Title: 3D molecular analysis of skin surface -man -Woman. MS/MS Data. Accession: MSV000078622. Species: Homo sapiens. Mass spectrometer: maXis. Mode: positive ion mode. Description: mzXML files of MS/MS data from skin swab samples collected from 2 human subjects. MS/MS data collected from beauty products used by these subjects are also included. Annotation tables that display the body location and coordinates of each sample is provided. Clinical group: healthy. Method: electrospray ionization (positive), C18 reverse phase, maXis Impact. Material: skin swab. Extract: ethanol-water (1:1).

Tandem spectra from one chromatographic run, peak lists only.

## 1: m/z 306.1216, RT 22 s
peak_list = {147.0773: 999, 175.0753: 714, 219.1300: 608, 258.1185: 496, 173.1343: 481, 114.0708: 390, 132.1022: 390, 201.1256: 383, 149.0852: 376, 220.1416: 368, 218.0326: 330, 219.0151: 323, 237.0322: 293, 123.0458: 278, 123.0833: 278, 175.1115: 278, 216.9644: 278, 115.0569: 270, 172.0963: 263, 132.0816: 255, 236.0008: 248, 141.0733: 240}

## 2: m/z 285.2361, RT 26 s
peak_list = {183.1138: 999, 167.0099: 844, 262.1560: 844, 160.1135: 792, 203.9433: 775, 107.0579: 758, 167.0614: 741, 185.1579: 741, 191.9782: 741, 155.9932: 689, 283.1168: 689, 265.0217: 654, 95.0821: 637, 107.0868: 637, 125.1383: 637, 263.0073: 620, 198.8601: 603, 187.1753: 534, 185.0442: 258, 127.0488: 103, 253.8933: 103}

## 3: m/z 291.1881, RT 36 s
peak_list = {160.1366: 999, 142.1234: 216, 273.2123: 211, 289.2184: 138, 133.0690: 119, 158.1166: 119, 211.8941: 116, 120.1515: 114, 143.1322: 114, 114.0984: 109, 161.1376: 104, 231.0259: 104, 272.1540: 95, 196.9119: 93, 235.7837: 90, 274.2141: 90, 256.2197: 88, 251.1044: 78, 162.1419: 64, 221.9551: 36, 161.9873: 28}

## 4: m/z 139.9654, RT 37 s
peak_list = {121.8831: 999, 112.0332: 891, 108.9626: 869, 98.0701: 847, 89.9418: 761, 111.1042: 695, 96.9618: 478}

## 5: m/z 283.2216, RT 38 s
peak_list = {191.1658: 999, 135.1216: 957, 247.2376: 957, 230.2251: 914, 235.2402: 808, 265.2585: 786, 145.0743: 765, 151.0352: 701, 139.1136: 680, 259.0048: 638, 111.0833: 425, 185.1553: 425}

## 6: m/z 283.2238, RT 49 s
peak_list = {249.1593: 999, 225.2311: 929, 248.2366: 894, 210.0845: 859, 199.2082: 841, 265.2539: 806, 130.9723: 771, 201.1847: 736, 133.1080: 683, 221.1493: 648, 156.0777: 614, 199.1632: 561, 159.1480: 473, 227.2065: 473, 129.0935: 421, 258.0607: 403, 158.1805: 280, 263.2299: 263}

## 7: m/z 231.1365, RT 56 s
peak_list = {183.1134: 999, 229.1543: 629, 229.1235: 524, 132.1053: 459, 169.1203: 403, 229.2117: 403, 160.9582: 371, 229.2419: 371, 206.9583: 354, 210.9798: 354, 208.9757: 338, 192.9805: 322, 216.1591: 314, 145.0719: 298, 189.9626: 290, 185.1662: 282, 128.9512: 258, 205.0846: 242, 141.9349: 234, 195.7798: 201, 118.9028: 193, 229.0641: 161}

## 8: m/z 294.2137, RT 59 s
peak_list = {160.1357: 999, 256.2770: 308, 224.9893: 297, 183.1165: 280, 161.1384: 268, 170.1336: 257, 102.0951: 251, 123.0833: 245, 114.0941: 240, 122.0940: 234, 140.1105: 217, 254.9185: 205, 279.2379: 205, 105.0742: 200, 206.0374: 200, 104.0568: 188, 260.1044: 188, 185.9413: 177, 183.0950: 171, 162.1621: 108, 183.1812: 97, 169.8767: 68}

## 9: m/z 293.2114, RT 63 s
peak_list = {160.1349: 999, 142.1257: 538, 273.2198: 369, 195.9970: 278, 291.2423: 265, 102.0931: 255, 227.1796: 228, 98.1016: 214, 113.0783: 205, 160.0355: 192, 247.0656: 192, 161.1375: 187, 172.0545: 187, 274.1570: 182, 124.1142: 178, 235.0449: 178, 236.8973: 178, 244.8871: 178, 204.9394: 173, 206.9812: 173, 282.2622: 169, 249.1531: 164}

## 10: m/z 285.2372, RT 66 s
peak_list = {112.0249: 999, 214.9174: 827, 220.9986: 749, 167.1438: 734, 215.8081: 734, 146.0635: 718, 269.9263: 687, 132.0610: 671, 213.0225: 671, 163.8721: 640, 248.2400: 624, 197.1074: 609, 191.1713: 562, 113.0402: 547, 265.2422: 531, 283.1690: 515, 283.1054: 484, 247.2346: 437, 130.1289: 406, 271.1537: 281, 174.1622: 250, 266.9854: 140}

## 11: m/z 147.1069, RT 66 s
peak_list = {120.1115: 999, 129.1173: 880, 100.0367: 483, 142.1223: 415, 106.0761: 381, 130.0132: 364, 91.0549: 322, 112.0080: 288, 128.9490: 152}

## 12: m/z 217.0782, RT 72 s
peak_list = {93.8733: 999, 108.1189: 506, 153.9199: 467, 195.0676: 415, 131.0043: 337, 156.1375: 169}
